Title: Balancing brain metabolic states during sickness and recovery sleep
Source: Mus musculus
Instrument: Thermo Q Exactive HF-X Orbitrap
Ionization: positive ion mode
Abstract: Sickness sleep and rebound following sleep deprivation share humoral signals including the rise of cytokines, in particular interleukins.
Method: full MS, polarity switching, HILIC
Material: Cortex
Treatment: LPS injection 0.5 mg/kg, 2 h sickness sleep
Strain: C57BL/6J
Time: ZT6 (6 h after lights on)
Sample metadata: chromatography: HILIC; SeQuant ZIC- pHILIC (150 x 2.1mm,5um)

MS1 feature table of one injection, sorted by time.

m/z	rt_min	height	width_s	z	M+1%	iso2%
311.148	5.28	5.1e5	16	-	-	-
198.087	5.28	4.8e5	27	-	-	-
144.080	5.28	4.5e5	16	-	-	-
647.457	5.28	3.1e5	48	1	51	-
298.096	5.28	2.9e5	53	-	-	-
85.076	5.30	1.7e6	5	-	-	-
137.050	5.30	5.3e5	6	-	-	-
103.086	5.30	3.5e5	20	-	-	-
176.119	5.30	3.1e5	17	-	-	-
383.216	5.30	2.9e5	72	-	-	-
189.087	5.31	2.8e6	7	-	-	-
149.059	5.31	7.2e5	27	-	-	-
212.088	5.31	3.5e5	7	-	-	-
715.470	5.31	3.4e5	90	-	-	-
135.101	5.33	3.1e6	7	-	-	-
167.106	5.33	2.8e5	37	-	-	-
175.110	5.35	4.6e6	12	-	-	-
124.097	5.35	2.1e6	248	1	5	-
204.123	5.37	4.7e6	8	-	-	-
212.119	5.37	3.4e5	20	-	-	-
194.103	5.37	2.8e5	7	-	-	-
98.071	5.39	4.2e6	5	-	-	-
268.103	5.39	3.3e6	6	1	8	-
101.071	5.39	2.3e6	18	-	-	-
112.087	5.39	1.9e6	5	-	-	-
137.080	5.39	1.8e6	12	-	-	-
140.081	5.39	1.7e6	5	-	-	-
73.076	5.39	1.5e6	5	-	-	-
84.055	5.39	1.4e6	5	-	-	-
97.076	5.39	7.6e5	5	-	-	-
122.071	5.39	7.5e5	6	-	-	-
126.066	5.39	7.4e5	5	-	-	-
123.066	5.39	7.3e5	5	-	-	-
110.071	5.39	7.3e5	6	-	-	-
179.092	5.39	7.0e5	5	-	-	-
137.082	5.39	7.0e5	5	-	-	-
99.055	5.39	6.8e5	12	-	-	-
152.082	5.39	6.8e5	7	-	-	-
154.107	5.39	6.4e5	5	-	-	-
151.098	5.39	6.4e5	7	-	-	-
136.087	5.39	5.8e5	7	-	-	-
154.097	5.39	5.6e5	6	-	-	-
128.082	5.39	5.5e5	8	-	-	-
167.092	5.39	5.4e5	5	-	-	-
89.071	5.39	5.4e5	5	-	-	-
165.077	5.39	5.1e5	6	-	-	-
95.060	5.39	5.0e5	12	-	-	-
125.082	5.39	4.8e5	7	-	-	-
149.082	5.39	4.8e5	9	-	-	-
117.066	5.39	4.7e5	8	-	-	-
163.097	5.39	4.6e5	7	-	-	-
138.066	5.39	4.5e5	7	-	-	-
155.092	5.39	4.4e5	7	-	-	-
170.092	5.39	4.3e5	7	-	-	-
156.076	5.39	4.0e5	8	-	-	-
181.108	5.39	3.9e5	7	-	-	-
193.108	5.39	3.9e5	7	-	-	-
141.077	5.39	3.6e5	9	-	-	-
100.050	5.39	3.4e5	14	-	-	-
169.108	5.39	3.2e5	7	-	-	-
164.092	5.39	3.1e5	7	-	-	-
87.055	5.39	3.0e5	11	-	-	-
130.097	5.39	2.8e5	8	-	-	-
184.108	5.39	2.8e5	9	-	-	-
119.070	5.39	2.7e5	9	-	-	-
488.393	5.41	8.9e5	131	-	-	-
169.084	5.43	2.8e5	15	-	-	-
219.097	5.47	1.3e6	25	-	-	-
237.096	5.50	1.2e6	26	-	-	-
544.455	5.50	9.9e5	105	-	-	-
194.084	5.52	5.4e6	23	-	-	-
130.050	5.52	3.7e6	12	1	5	-
219.086	5.52	2.0e6	27	-	-	-
85.076	5.52	1.3e6	5	-	-	-
254.123	5.52	5.1e5	28	-	-	-
125.071	5.54	5.1e6	35	-	-	-
239.138	5.54	5.0e6	22	-	-	-
517.428	5.54	5.2e5	107	1	20	-
313.175	5.54	4.2e5	70	-	-	-
172.096	5.58	3.8e5	195	-	-	-
130.050	5.60	3.9e6	6	-	-	-
129.110	5.60	6.8e5	98	-	-	-
172.060	5.60	4.9e5	28	-	-	-
112.050	5.62	1.8e6	6	-	-	-
171.076	5.62	2.9e5	34	-	-	-
98.071	5.64	2.5e6	5	-	-	-
140.082	5.64	1.7e6	5	-	-	-
113.071	5.64	1.6e6	5	-	-	-
166.097	5.64	1.4e6	90	-	-	-
122.071	5.64	1.3e6	5	-	-	-
84.055	5.64	1.2e6	5	-	-	-
179.092	5.64	8.6e5	6	-	-	-
137.082	5.64	8.1e5	7	-	-	-
73.076	5.64	8.0e5	5	-	-	-
123.066	5.64	7.0e5	6	-	-	-
152.082	5.64	6.5e5	5	-	-	-
125.082	5.64	6.0e5	5	-	-	-
138.066	5.64	5.9e5	6	-	-	-
165.077	5.64	5.0e5	6	-	-	-
163.098	5.64	4.2e5	6	-	-	-
117.066	5.64	4.1e5	5	-	-	-
170.092	5.64	3.7e5	5	-	-	-
146.092	5.64	3.5e5	8	-	-	-
87.055	5.64	3.5e5	5	-	-	-
141.077	5.64	3.4e5	6	-	-	-
129.066	5.66	2.8e5	41	-	-	-
158.081	5.67	2.9e5	72	-	-	-
239.138	5.69	5.0e6	10	-	-	-
112.050	5.69	3.1e6	5	1	4	-
228.097	5.69	6.8e5	14	-	-	-
212.119	5.69	4.7e5	6	-	-	-
190.090	5.69	4.5e5	32	-	-	-
292.149	5.69	3.3e5	23	-	-	-
194.048	5.71	3.1e5	23	-	-	-
130.050	5.73	3.9e6	14	-	-	-
184.063	5.73	2.9e5	17	-	-	-
112.050	5.75	2.9e6	7	1	4	-
137.045	5.77	3.5e6	6	-	-	-
268.103	5.77	2.5e6	7	-	-	-
83.060	5.77	1.7e6	30	-	-	-
123.066	5.77	4.6e5	12	-	-	-
165.077	5.77	4.6e5	15	-	-	-
138.066	5.77	4.2e5	12	-	-	-
151.098	5.77	3.0e5	12	-	-	-
205.126	5.79	5.7e6	9	-	-	-
381.070	5.79	3.5e5	26	-	-	-
241.154	5.81	3.0e6	93	-	-	-
148.060	5.81	1.0e6	16	-	-	-
239.138	5.83	4.9e6	164	1	12	-
92.110	5.84	2.5e6	6	-	-	-
262.164	5.84	2.4e6	19	-	-	-
126.066	5.86	5.2e5	16	-	-	-
102.055	5.86	2.8e5	45	-	-	-
86.096	5.88	3.9e6	6	-	-	-
212.089	5.88	7.3e5	36	-	-	-
85.028	5.90	1.4e6	9	-	-	-
144.982	5.90	1.1e6	83	-	-	-
193.133	5.90	5.3e5	129	-	-	-
263.167	5.90	3.1e5	18	-	-	-
212.069	5.92	5.7e5	19	-	-	-
104.107	5.92	5.1e5	6	-	-	-
112.087	5.94	1.1e6	9	-	-	-
73.076	5.94	9.9e5	8	-	-	-
140.081	5.94	7.5e5	8	-	-	-
97.076	5.94	5.8e5	9	-	-	-
135.101	5.96	3.1e6	47	-	-	-
204.116	5.96	1.1e6	8	-	-	-
714.466	5.96	7.4e5	105	-	-	-
204.115	5.96	6.2e5	9	-	-	-
139.105	5.96	5.8e5	16	-	-	-
322.106	5.96	5.5e5	19	-	-	-
132.089	5.96	4.5e5	15	-	-	-
85.028	5.98	2.4e6	5	1	5	-
204.145	5.98	8.9e5	14	-	-	-
204.098	5.98	7.0e5	16	-	-	-
139.122	5.98	5.5e5	10	-	-	-
139.131	5.98	4.1e5	9	-	-	-
138.115	6.00	2.6e6	14	-	-	-
157.060	6.00	2.3e6	26	-	-	-
242.157	6.00	3.8e5	84	-	-	-
201.087	6.00	3.7e5	24	-	-	-
370.232	6.00	2.7e5	15	-	-	-
204.128	6.01	1.4e6	17	-	-	-
146.980	6.01	5.8e5	85	-	-	-
204.131	6.01	4.4e5	8	-	-	-
205.081	6.01	3.2e5	26	-	-	-
204.118	6.03	1.4e6	8	-	-	-
212.089	6.03	1.1e6	25	-	-	-
204.101	6.03	8.0e5	9	1	15	-
350.206	6.03	3.8e5	15	-	-	-
180.145	6.03	3.2e5	12	-	-	-
630.492	6.03	2.8e5	26	-	-	-
130.050	6.05	3.3e6	26	-	-	-
205.120	6.05	7.2e5	15	-	-	-
139.116	6.05	5.9e5	10	-	-	-
132.099	6.05	4.3e5	7	-	-	-
377.249	6.05	3.7e5	12	-	-	-
91.107	6.05	3.1e5	17	-	-	-
85.028	6.07	2.6e6	7	-	-	-
84.044	6.07	1.5e6	15	-	-	-
116.070	6.07	1.2e6	16	-	-	-
145.049	6.07	1.1e6	14	-	-	-
144.102	6.07	6.5e5	19	-	-	-
118.075	6.07	4.7e5	20	-	-	-
118.096	6.07	4.5e5	17	-	-	-
139.121	6.07	4.1e5	14	-	-	-
86.096	6.09	5.3e6	7	-	-	-
204.098	6.11	7.3e5	9	-	-	-
212.068	6.11	5.8e5	11	-	-	-
118.089	6.11	2.8e5	8	-	-	-
204.148	6.13	7.4e5	10	-	-	-
339.163	6.13	6.5e5	16	-	-	-
212.121	6.13	5.5e5	15	-	-	-
332.146	6.13	4.7e5	14	-	-	-
223.034	6.13	4.6e5	14	-	-	-
144.138	6.13	4.3e5	16	-	-	-
202.180	6.15	2.2e6	6	1	11	-
123.066	6.15	5.6e5	8	-	-	-
122.071	6.15	4.9e5	7	-	-	-
152.081	6.15	4.2e5	6	-	-	-
